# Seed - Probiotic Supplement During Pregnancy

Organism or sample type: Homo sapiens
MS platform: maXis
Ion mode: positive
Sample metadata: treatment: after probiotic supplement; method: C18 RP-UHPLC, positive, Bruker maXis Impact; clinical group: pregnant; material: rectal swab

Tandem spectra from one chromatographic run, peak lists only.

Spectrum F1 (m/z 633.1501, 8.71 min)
```text
223.065 : 1
224.066 : 1
225.061 : 1
227.042 : 1
266.999 : 1
283.052 : 1
287.012 : 1
299.062 : 1
355.070 : 2
356.070 : 2
357.066 : 3
358.072 : 1
373.101 : 2
633.150 : 100
```

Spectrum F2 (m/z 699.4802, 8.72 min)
```text
117.089 : 6
184.073 : 100
337.109 : 5
633.166 : 4
699.476 : 93
```

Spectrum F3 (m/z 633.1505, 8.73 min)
```text
223.064 : 3
224.064 : 1
225.043 : 1
227.051 : 1
266.999 : 2
268.995 : 2
287.009 : 1
301.061 : 2
302.058 : 1
355.070 : 1
356.065 : 1
357.068 : 3
631.430 : 1
633.150 : 100
```

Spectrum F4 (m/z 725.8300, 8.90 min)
```text
117.091 : 1
307.104 : 1
438.785 : 1
542.493 : 1
583.904 : 1
621.415 : 1
666.485 : 1
667.490 : 1
668.489 : 1
725.830 : 100
```

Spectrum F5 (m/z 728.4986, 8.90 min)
```text
725.495 : 81
725.830 : 100
726.164 : 75
726.500 : 39
726.835 : 11
728.495 : 20
```

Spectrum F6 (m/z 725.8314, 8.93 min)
```text
175.131 : 1
337.106 : 5
409.268 : 1
438.288 : 1
505.334 : 1
542.498 : 2
543.482 : 1
666.482 : 1
667.489 : 1
679.454 : 1
701.052 : 1
723.401 : 1
725.831 : 100
```

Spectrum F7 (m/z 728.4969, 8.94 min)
```text
337.105 : 5
725.496 : 79
725.830 : 100
726.164 : 81
726.498 : 33
726.832 : 12
728.496 : 22
```

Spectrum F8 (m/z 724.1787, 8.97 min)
```text
99.085 : 28
117.091 : 41
337.104 : 49
447.296 : 29
467.809 : 51
542.493 : 85
543.496 : 53
553.346 : 33
554.871 : 43
563.394 : 37
666.489 : 100
684.884 : 30
721.570 : 28
```

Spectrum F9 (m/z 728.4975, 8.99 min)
```text
725.496 : 91
725.831 : 100
726.163 : 77
726.500 : 35
726.833 : 15
728.500 : 4
```

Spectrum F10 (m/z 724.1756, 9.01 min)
```text
117.092 : 38
146.982 : 40
184.073 : 35
184.888 : 43
331.207 : 37
380.248 : 35
380.757 : 34
438.293 : 35
467.305 : 36
487.335 : 38
525.358 : 46
542.491 : 100
543.493 : 43
666.488 : 94
667.492 : 62
679.468 : 41
721.492 : 35
721.623 : 34
```

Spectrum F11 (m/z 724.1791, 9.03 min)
```text
117.091 : 27
155.076 : 34
337.102 : 66
389.247 : 33
447.291 : 77
467.300 : 35
467.803 : 32
496.831 : 30
505.342 : 29
525.859 : 32
542.502 : 63
543.499 : 24
621.410 : 23
666.487 : 100
667.501 : 31
721.470 : 24
```

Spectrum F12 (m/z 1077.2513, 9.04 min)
```text
337.109 : 4
1077.250 : 100
```

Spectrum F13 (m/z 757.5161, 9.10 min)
```text
184.075 : 9
284.811 : 2
757.519 : 100
```

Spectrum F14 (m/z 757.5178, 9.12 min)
```text
184.072 : 3
184.887 : 2
284.814 : 2
757.519 : 100
```

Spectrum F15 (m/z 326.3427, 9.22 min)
```text
115.964 : 6
116.970 : 7
192.876 : 9
194.868 : 6
215.889 : 32
217.886 : 6
220.866 : 14
222.862 : 5
230.866 : 14
232.859 : 10
233.898 : 11
235.897 : 8
243.884 : 22
245.876 : 10
326.341 : 100
```

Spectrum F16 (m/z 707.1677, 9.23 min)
```text
81.030 : 3
87.044 : 4
99.082 : 4
108.085 : 7
115.076 : 6
117.091 : 11
157.125 : 3
175.133 : 8
184.074 : 27
185.077 : 3
233.174 : 5
357.068 : 3
389.252 : 4
447.293 : 3
505.335 : 3
563.376 : 3
621.417 : 3
707.169 : 100
```

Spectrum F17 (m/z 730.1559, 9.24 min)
```text
725.834 : 5
726.163 : 14
726.500 : 100
726.833 : 42
727.172 : 13
727.498 : 7
```

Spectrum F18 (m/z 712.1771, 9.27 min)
```text
99.080 : 18
108.085 : 58
115.076 : 22
117.090 : 44
137.107 : 38
157.121 : 31
166.127 : 23
175.133 : 49
186.123 : 17
233.176 : 24
389.254 : 22
447.292 : 39
505.333 : 37
563.377 : 29
621.421 : 27
679.461 : 30
709.168 : 100
710.170 : 58
```

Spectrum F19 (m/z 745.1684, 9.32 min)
```text
184.076 : 9
725.493 : 29
725.834 : 30
726.165 : 39
726.501 : 27
726.811 : 10
745.174 : 100
```

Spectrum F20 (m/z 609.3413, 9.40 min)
```text
284.816 : 3
607.326 : 43
609.338 : 100
```

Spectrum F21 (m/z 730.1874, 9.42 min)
```text
87.045 : 5
117.090 : 7
175.131 : 5
337.107 : 4
621.412 : 4
725.820 : 7
726.162 : 14
726.498 : 100
726.835 : 58
727.169 : 26
727.510 : 4
```

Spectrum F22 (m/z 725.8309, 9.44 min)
```text
108.087 : 1
157.124 : 1
174.072 : 1
175.134 : 1
337.113 : 1
389.249 : 1
409.272 : 1
505.334 : 1
679.462 : 1
685.440 : 1
725.831 : 100
```

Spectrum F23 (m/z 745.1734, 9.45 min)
```text
184.073 : 5
232.112 : 3
337.105 : 3
365.139 : 3
725.490 : 10
725.831 : 11
726.166 : 3
741.582 : 4
745.178 : 100
```

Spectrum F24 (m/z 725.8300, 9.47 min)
```text
80.950 : 1
101.096 : 1
108.085 : 1
115.074 : 1
117.089 : 2
137.106 : 1
157.120 : 1
175.133 : 2
233.176 : 1
365.142 : 1
438.285 : 1
563.377 : 1
706.629 : 1
722.811 : 1
723.514 : 1
725.831 : 100
```

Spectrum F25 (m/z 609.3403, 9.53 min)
```text
262.259 : 3
355.072 : 4
606.313 : 4
607.263 : 3
607.324 : 43
607.548 : 3
609.340 : 100
```

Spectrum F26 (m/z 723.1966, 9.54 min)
```text
100.081 : 40
115.075 : 61
117.089 : 100
175.133 : 61
190.902 : 69
337.106 : 61
380.250 : 60
409.268 : 82
439.790 : 47
467.319 : 47
495.320 : 58
661.448 : 47
719.630 : 44
720.475 : 63
720.660 : 45
721.581 : 47
```

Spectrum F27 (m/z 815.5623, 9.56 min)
```text
284.817 : 2
355.073 : 2
813.206 : 2
815.559 : 100
```

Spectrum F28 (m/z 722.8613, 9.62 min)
```text
99.082 : 18
108.083 : 27
115.076 : 30
117.090 : 100
157.121 : 20
175.133 : 71
233.173 : 20
234.178 : 19
291.213 : 17
351.223 : 21
408.259 : 18
706.630 : 19
706.673 : 19
719.636 : 67
720.189 : 16
720.488 : 24
```

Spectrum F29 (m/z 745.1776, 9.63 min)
```text
87.046 : 1
174.069 : 1
175.133 : 1
262.253 : 3
351.207 : 1
467.304 : 2
505.330 : 1
725.499 : 1
725.828 : 1
726.155 : 1
745.178 : 100
```

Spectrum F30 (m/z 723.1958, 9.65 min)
```text
87.043 : 24
99.080 : 32
100.089 : 16
108.085 : 23
115.075 : 29
117.092 : 100
118.094 : 17
157.121 : 33
175.133 : 42
438.285 : 16
525.348 : 17
563.371 : 21
706.651 : 13
719.630 : 41
720.647 : 24
```

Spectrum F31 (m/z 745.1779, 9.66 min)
```text
117.090 : 1
262.256 : 1
337.109 : 1
381.241 : 1
447.293 : 1
467.320 : 1
496.333 : 1
702.304 : 1
725.505 : 1
725.832 : 1
745.177 : 100
```

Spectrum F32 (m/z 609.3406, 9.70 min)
```text
115.964 : 3
266.997 : 3
284.810 : 3
607.327 : 31
607.523 : 4
609.340 : 100
```

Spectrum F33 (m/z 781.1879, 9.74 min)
```text
223.066 : 2
224.064 : 1
266.998 : 2
281.053 : 2
282.054 : 2
285.009 : 2
286.011 : 1
299.067 : 2
300.059 : 2
301.061 : 2
341.022 : 3
355.068 : 6
356.070 : 4
357.068 : 7
358.064 : 2
361.025 : 2
373.100 : 3
781.186 : 100
```

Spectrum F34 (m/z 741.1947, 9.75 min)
```text
147.066 : 60
149.046 : 38
175.132 : 36
281.052 : 100
299.062 : 81
341.016 : 44
359.028 : 51
380.246 : 56
409.267 : 68
409.772 : 42
438.286 : 65
438.790 : 36
467.308 : 67
467.812 : 50
496.327 : 62
496.833 : 47
525.348 : 42
525.849 : 37
```

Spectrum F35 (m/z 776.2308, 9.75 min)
```text
149.043 : 9
223.064 : 21
224.061 : 8
267.003 : 8
281.053 : 21
282.051 : 9
285.010 : 9
299.063 : 21
300.062 : 10
341.018 : 16
355.070 : 100
356.069 : 31
357.068 : 16
359.029 : 33
371.101 : 39
372.102 : 12
429.088 : 20
431.096 : 8
```

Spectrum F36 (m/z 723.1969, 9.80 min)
```text
59.051 : 8
79.066 : 11
87.044 : 30
99.080 : 16
101.096 : 13
108.086 : 21
115.075 : 35
117.091 : 100
118.091 : 13
137.106 : 9
157.123 : 13
174.122 : 9
175.133 : 59
176.136 : 24
233.175 : 23
251.186 : 13
291.216 : 14
349.258 : 9
```

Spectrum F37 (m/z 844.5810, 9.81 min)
```text
233.173 : 3
337.113 : 2
745.167 : 3
844.582 : 100
```

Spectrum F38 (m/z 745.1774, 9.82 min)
```text
117.093 : 1
175.132 : 1
186.124 : 1
190.902 : 1
438.288 : 1
467.308 : 1
496.328 : 1
505.338 : 1
525.353 : 1
563.374 : 1
745.178 : 100
```

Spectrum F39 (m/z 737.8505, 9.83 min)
```text
117.090 : 45
380.248 : 53
389.252 : 40
409.267 : 91
409.769 : 36
438.286 : 100
438.790 : 59
447.293 : 47
467.309 : 89
467.812 : 50
496.330 : 81
496.830 : 40
525.351 : 66
525.849 : 46
554.368 : 53
583.393 : 33
583.898 : 28
612.416 : 28
```

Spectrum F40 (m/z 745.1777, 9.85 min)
```text
99.078 : 1
157.103 : 1
184.074 : 1
190.903 : 1
380.244 : 1
389.251 : 1
409.265 : 1
438.293 : 1
467.308 : 1
496.342 : 1
505.334 : 1
554.871 : 1
563.373 : 1
679.453 : 1
737.504 : 1
743.555 : 1
745.178 : 100
```

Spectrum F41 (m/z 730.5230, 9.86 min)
```text
87.044 : 43
99.080 : 33
101.097 : 27
108.086 : 73
115.076 : 40
117.092 : 100
137.106 : 60
157.123 : 44
166.128 : 40
175.134 : 58
186.124 : 34
233.175 : 66
389.253 : 45
447.292 : 80
505.333 : 47
563.377 : 46
621.422 : 46
679.467 : 35
```

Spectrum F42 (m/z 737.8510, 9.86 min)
```text
117.091 : 29
380.248 : 50
389.252 : 35
409.266 : 61
409.769 : 32
438.287 : 100
438.789 : 48
447.294 : 52
467.309 : 94
467.811 : 45
496.331 : 83
496.833 : 36
505.337 : 31
525.353 : 52
554.369 : 42
554.874 : 34
583.396 : 39
612.412 : 28
```

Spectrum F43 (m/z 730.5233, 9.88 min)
```text
87.046 : 34
99.080 : 39
108.086 : 100
115.076 : 37
117.091 : 83
137.107 : 42
157.123 : 41
166.128 : 40
175.133 : 74
186.125 : 32
195.148 : 32
233.176 : 49
389.251 : 29
447.294 : 51
505.335 : 33
563.373 : 39
621.415 : 32
679.460 : 29
```

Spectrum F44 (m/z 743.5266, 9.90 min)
```text
115.077 : 60
117.092 : 100
186.124 : 71
203.092 : 77
261.141 : 68
281.050 : 41
299.065 : 78
337.110 : 48
365.141 : 49
409.273 : 45
438.293 : 100
447.292 : 52
496.328 : 50
503.816 : 43
525.342 : 65
526.345 : 41
554.361 : 41
737.499 : 47
```

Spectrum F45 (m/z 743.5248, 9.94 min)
```text
117.092 : 92
175.134 : 52
203.096 : 57
232.114 : 79
233.174 : 38
262.135 : 37
281.050 : 50
290.156 : 54
337.110 : 57
409.262 : 65
409.770 : 39
438.284 : 100
438.789 : 50
467.308 : 55
496.329 : 78
497.832 : 37
679.477 : 48
740.501 : 39
```

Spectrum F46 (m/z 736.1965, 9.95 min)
```text
117.091 : 31
186.124 : 29
351.225 : 33
380.246 : 60
389.251 : 42
409.267 : 62
409.768 : 45
438.287 : 100
438.791 : 48
447.294 : 51
467.307 : 91
467.811 : 48
496.330 : 71
496.832 : 41
525.352 : 50
525.853 : 36
554.371 : 45
583.393 : 40
```

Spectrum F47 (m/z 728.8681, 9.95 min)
```text
99.081 : 30
108.086 : 82
115.075 : 41
117.091 : 100
137.106 : 35
157.122 : 43
166.127 : 39
175.133 : 90
186.123 : 35
195.149 : 31
233.175 : 40
389.250 : 37
447.293 : 55
505.337 : 48
563.378 : 42
621.422 : 29
679.460 : 31
725.830 : 29
```

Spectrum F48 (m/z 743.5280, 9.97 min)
```text
101.096 : 52
117.091 : 100
155.080 : 54
175.076 : 54
175.134 : 70
203.092 : 48
232.112 : 94
337.107 : 71
380.250 : 67
409.267 : 56
438.293 : 73
439.294 : 45
447.297 : 56
467.303 : 84
554.369 : 50
621.427 : 51
679.453 : 68
737.498 : 48
```

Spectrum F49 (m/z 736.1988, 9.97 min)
```text
117.091 : 35
351.223 : 30
380.246 : 52
389.251 : 42
409.267 : 88
409.768 : 42
438.288 : 100
438.790 : 38
447.291 : 48
467.309 : 87
467.812 : 50
496.330 : 82
496.833 : 28
505.333 : 24
525.351 : 66
525.854 : 32
554.370 : 43
554.873 : 27
```

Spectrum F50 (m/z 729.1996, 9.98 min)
```text
87.044 : 44
99.080 : 34
108.086 : 100
115.076 : 55
117.090 : 89
137.107 : 66
157.123 : 53
166.127 : 38
175.133 : 80
186.123 : 32
195.149 : 28
233.174 : 51
389.251 : 41
447.293 : 58
505.334 : 44
563.377 : 54
621.421 : 38
679.460 : 41
```

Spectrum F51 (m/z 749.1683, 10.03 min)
```text
745.176 : 13
745.512 : 100
745.846 : 63
746.181 : 28
746.514 : 9
```

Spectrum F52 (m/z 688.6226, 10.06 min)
```text
115.964 : 4
117.961 : 6
337.108 : 6
685.422 : 5
686.447 : 4
688.620 : 100
```

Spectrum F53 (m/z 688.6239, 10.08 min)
```text
80.950 : 4
117.961 : 7
686.817 : 5
688.622 : 100
```

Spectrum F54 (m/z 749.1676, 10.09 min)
```text
745.178 : 18
745.513 : 100
745.845 : 63
746.181 : 32
746.519 : 12
```

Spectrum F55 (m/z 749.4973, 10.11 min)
```text
737.498 : 4
745.512 : 21
745.847 : 100
746.184 : 50
746.516 : 20
746.839 : 4
```

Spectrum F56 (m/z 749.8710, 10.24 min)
```text
108.085 : 8
115.075 : 14
117.091 : 13
157.121 : 8
166.125 : 7
175.133 : 8
233.173 : 6
481.233 : 7
505.336 : 10
563.371 : 8
621.424 : 12
679.462 : 8
737.502 : 12
745.512 : 6
745.844 : 26
746.180 : 100
746.514 : 53
746.849 : 18
```

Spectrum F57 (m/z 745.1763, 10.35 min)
```text
87.044 : 2
99.081 : 2
108.086 : 2
115.075 : 2
117.092 : 5
157.122 : 3
175.134 : 3
233.179 : 2
389.252 : 2
447.294 : 2
467.315 : 1
481.232 : 1
505.332 : 1
563.378 : 1
564.387 : 1
621.413 : 1
679.463 : 1
745.177 : 100
```

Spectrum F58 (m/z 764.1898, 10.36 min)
```text
155.079 : 3
175.130 : 4
190.902 : 3
281.051 : 2
309.257 : 2
355.264 : 3
409.280 : 5
679.457 : 2
744.829 : 4
764.191 : 100
```

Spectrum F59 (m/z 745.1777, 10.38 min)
```text
87.045 : 3
99.080 : 2
108.086 : 1
115.076 : 1
117.092 : 4
117.958 : 1
137.106 : 1
157.123 : 2
175.091 : 1
175.134 : 4
233.174 : 2
438.803 : 1
447.291 : 2
563.380 : 2
621.429 : 1
679.459 : 1
737.505 : 1
745.177 : 100
```

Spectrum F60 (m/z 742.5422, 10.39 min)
```text
87.046 : 41
99.081 : 73
108.087 : 49
115.074 : 72
117.092 : 100
117.963 : 32
147.064 : 36
175.133 : 64
203.095 : 33
233.176 : 81
291.217 : 31
380.246 : 35
438.290 : 31
438.783 : 32
447.296 : 31
467.302 : 35
496.334 : 58
497.342 : 34
```

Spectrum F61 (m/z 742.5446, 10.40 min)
```text
79.065 : 23
81.029 : 21
87.046 : 22
99.083 : 31
108.087 : 33
115.077 : 24
115.963 : 36
117.091 : 68
133.973 : 24
157.121 : 44
175.132 : 100
232.115 : 35
291.214 : 23
309.224 : 23
359.034 : 21
409.270 : 23
438.289 : 24
740.185 : 25
```

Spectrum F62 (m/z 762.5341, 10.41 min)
```text
190.899 : 85
319.171 : 71
597.296 : 70
744.843 : 100
```

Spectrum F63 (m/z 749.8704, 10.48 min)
```text
99.080 : 12
108.086 : 25
115.075 : 11
117.091 : 31
157.123 : 26
166.128 : 25
175.132 : 26
233.175 : 19
447.295 : 15
505.334 : 16
563.377 : 15
621.417 : 14
679.456 : 18
709.383 : 100
710.389 : 47
711.377 : 46
712.385 : 11
746.179 : 11
```

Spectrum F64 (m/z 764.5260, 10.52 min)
```text
117.961 : 1
174.075 : 1
190.898 : 1
215.146 : 1
261.139 : 1
313.200 : 1
380.752 : 1
447.295 : 1
496.334 : 1
496.834 : 1
497.338 : 1
525.363 : 2
563.371 : 1
621.414 : 1
679.444 : 1
737.502 : 1
764.526 : 100
```

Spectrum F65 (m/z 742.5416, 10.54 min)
```text
87.044 : 21
99.081 : 34
108.085 : 16
115.074 : 20
117.091 : 100
117.961 : 10
137.106 : 15
157.127 : 16
158.986 : 10
175.133 : 52
233.179 : 21
291.216 : 9
299.066 : 12
359.027 : 11
664.041 : 8
740.499 : 10
```

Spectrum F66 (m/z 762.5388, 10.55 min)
```text
117.091 : 69
157.101 : 32
174.072 : 49
175.071 : 31
175.132 : 52
186.124 : 31
203.089 : 51
232.113 : 60
233.114 : 71
247.049 : 55
331.224 : 38
409.270 : 56
438.791 : 64
467.313 : 79
467.808 : 100
496.325 : 66
525.345 : 61
621.410 : 44
```

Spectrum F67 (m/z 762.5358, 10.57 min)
```text
87.043 : 34
117.091 : 51
174.072 : 51
215.150 : 33
232.114 : 100
355.068 : 32
409.268 : 59
438.288 : 77
438.783 : 34
467.814 : 46
495.320 : 36
505.335 : 43
525.356 : 69
641.930 : 36
679.471 : 33
737.507 : 44
758.868 : 34
759.501 : 35
```

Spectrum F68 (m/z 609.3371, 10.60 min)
```text
117.957 : 4
236.238 : 5
266.997 : 3
355.068 : 3
429.293 : 3
606.304 : 3
607.326 : 38
609.338 : 100
```

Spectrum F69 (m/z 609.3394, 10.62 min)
```text
87.042 : 2
108.085 : 2
115.965 : 5
117.959 : 7
236.231 : 2
267.005 : 3
355.070 : 3
607.324 : 29
609.338 : 100
```

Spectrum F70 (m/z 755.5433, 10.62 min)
```text
117.091 : 45
371.244 : 34
380.246 : 55
389.251 : 45
409.266 : 100
409.767 : 46
438.289 : 78
438.789 : 43
447.291 : 43
467.307 : 78
467.813 : 52
496.330 : 78
496.832 : 34
525.353 : 59
525.851 : 34
554.374 : 39
554.870 : 52
583.395 : 46
```

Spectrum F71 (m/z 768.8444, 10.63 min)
```text
117.090 : 5
117.958 : 5
563.375 : 4
737.500 : 7
764.862 : 24
765.191 : 100
765.529 : 48
765.864 : 20
766.198 : 7
```

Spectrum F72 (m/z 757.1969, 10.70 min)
```text
117.091 : 35
380.247 : 49
389.250 : 34
409.267 : 83
409.768 : 29
438.287 : 83
438.789 : 54
447.292 : 43
467.308 : 100
467.812 : 48
496.329 : 70
496.831 : 42
505.338 : 41
525.352 : 57
525.850 : 27
554.374 : 47
583.390 : 34
583.891 : 26
```

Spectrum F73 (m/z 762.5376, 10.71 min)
```text
155.077 : 54
203.094 : 65
232.115 : 63
290.154 : 57
322.208 : 44
380.248 : 81
380.745 : 64
409.265 : 100
438.288 : 74
438.787 : 63
447.292 : 54
467.304 : 80
496.328 : 82
554.378 : 86
554.880 : 74
621.425 : 56
737.508 : 83
759.537 : 58
```

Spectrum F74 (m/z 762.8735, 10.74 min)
```text
87.045 : 47
175.132 : 65
232.112 : 48
261.135 : 100
380.246 : 65
380.748 : 47
389.246 : 57
409.260 : 52
438.286 : 97
447.290 : 54
467.312 : 73
467.810 : 66
496.333 : 73
505.340 : 54
525.351 : 79
583.391 : 55
621.408 : 54
737.501 : 71
```
